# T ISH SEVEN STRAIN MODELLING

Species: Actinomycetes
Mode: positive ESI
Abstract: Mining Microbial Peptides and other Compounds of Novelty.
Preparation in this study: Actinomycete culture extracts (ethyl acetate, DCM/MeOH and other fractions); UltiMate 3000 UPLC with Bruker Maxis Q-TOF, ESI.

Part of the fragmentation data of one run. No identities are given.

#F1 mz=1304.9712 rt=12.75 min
- intense [above 30% of base peak]: 681.9571,683.9526,701.9728,703.9575
- moderate [5-30%]: 582.0163,602.0286,622.0222,683.8712,685.9509,711.9523

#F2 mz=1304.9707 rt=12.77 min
- intense [above 30% of base peak]: 701.9660,703.9739
- moderate [5-30%]: 582.0286,602.0147,681.9669,683.9688,685.9371,701.6970,702.9704,711.9659

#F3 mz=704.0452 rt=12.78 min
- intense [above 30% of base peak]: 644.0100
- moderate [5-30%]: 266.9221,359.0073,380.8983,500.7342,508.8483,602.0321,622.0314,623.0297,645.0233

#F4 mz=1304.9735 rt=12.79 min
- intense [above 30% of base peak]: 683.9453,701.9577,703.9572
- moderate [5-30%]: 582.0115,622.0278,681.9578,685.9378,702.9675,704.9791,711.9556

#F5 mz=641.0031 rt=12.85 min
- intense [above 30% of base peak]: 602.0256,622.0370
- moderate [5-30%]: 449.9211,477.9874,481.7142,487.0387,505.4123,506.7874,530.4120,641.0063

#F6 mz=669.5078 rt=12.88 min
- intense [above 30% of base peak]: 622.0320
- moderate [5-30%]: 540.0075,602.0233,623.0233
- faint [below 5%]: 152.0769,247.9441,477.9846,498.7863,546.6924,641.0067

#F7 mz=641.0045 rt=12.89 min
- intense [above 30% of base peak]: 100.0716,602.0286,603.0264,616.4705,622.0412,641.0045
- moderate [5-30%]: 431.7459,492.9377,517.9943,527.7316

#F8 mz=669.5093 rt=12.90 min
- intense [above 30% of base peak]: 622.0240
- moderate [5-30%]: 540.0059,602.0214,603.0153,621.9509,623.0282,649.0004
- faint [below 5%]: 184.0799,505.9775,607.8024

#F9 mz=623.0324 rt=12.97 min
- intense [above 30% of base peak]: 477.9895,540.0059,558.0164,623.0312
- moderate [5-30%]: 331.9532,393.9707,413.9770,415.9734,455.9879,475.9942

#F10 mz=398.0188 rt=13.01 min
- intense [above 30% of base peak]: 115.9582,133.9710,151.9793
- moderate [5-30%]: 113.9646,277.9643,298.9828,317.9765,341.2362,373.9666,395.9600

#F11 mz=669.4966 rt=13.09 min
- intense [above 30% of base peak]: 622.0221
- moderate [5-30%]: 197.1267,393.9782,498.3092,539.9965,540.0349,557.9950,582.0360,623.0284,638.4614

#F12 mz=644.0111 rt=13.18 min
- intense [above 30% of base peak]: 644.0184
- moderate [5-30%]: 210.9817,245.9433,287.9436,384.8190,517.9927,540.0032,602.0186,622.0444,637.9393

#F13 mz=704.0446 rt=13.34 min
- intense [above 30% of base peak]: 644.0071
- moderate [5-30%]: 427.9926,487.0267,602.0137,622.0106,644.9980,659.9557,665.9808
- faint [below 5%]: 413.1080,452.0865

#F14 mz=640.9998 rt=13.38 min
- intense [above 30% of base peak]: 602.0177
- moderate [5-30%]: 290.8596,358.7490,411.1277,479.9917,518.0104,555.8819,576.7855,584.0071,602.9810

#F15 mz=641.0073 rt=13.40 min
- intense [above 30% of base peak]: 292.9776,314.1010,371.9304,436.9889,452.7471,454.0052,581.9672,601.9128,601.9784,602.0224

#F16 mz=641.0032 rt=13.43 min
- intense [above 30% of base peak]: 602.0237
- moderate [5-30%]: 219.0167,311.1535,321.9477,441.0237,453.9833,518.0161,522.9938,637.9628,641.0040

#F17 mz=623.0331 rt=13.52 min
- intense [above 30% of base peak]: 477.9916,540.0085,558.0193,623.0394
- moderate [5-30%]: 331.9550,393.9691,413.9768,415.9740,455.9878,475.9951

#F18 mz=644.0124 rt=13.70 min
- intense [above 30% of base peak]: 644.0193
- moderate [5-30%]: 329.9172,485.9436,540.0205,549.1171,583.0496,601.8564,602.0212,603.0167,618.0889

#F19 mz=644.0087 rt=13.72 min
- intense [above 30% of base peak]: 644.0113
- moderate [5-30%]: 167.0167,170.9712,217.0400,270.0014,339.0374,447.8799,478.8295,602.0120,603.0085

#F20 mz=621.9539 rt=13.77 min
- intense [above 30% of base peak]: 621.9575
- moderate [5-30%]: 476.0316,477.9272,478.0231,539.9371,540.0449,558.0612
- faint [below 5%]: 394.0019,455.9315,557.9535

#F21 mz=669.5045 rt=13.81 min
- intense [above 30% of base peak]: 622.0270
- moderate [5-30%]: 249.9902,372.0909,460.2602,505.8088,533.7124,538.7647,602.0277,622.9564,623.0175

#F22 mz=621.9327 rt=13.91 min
- intense [above 30% of base peak]: 477.9833,539.9188,539.9998
- moderate [5-30%]: 393.9638,455.9802,475.9860,477.9300,541.0043,557.9318,558.0062

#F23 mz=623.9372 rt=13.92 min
- intense [above 30% of base peak]: 621.9067,622.0378
- moderate [5-30%]: 539.8926,540.0187
- faint [below 5%]: 477.8905,477.9232,478.0116,558.0270
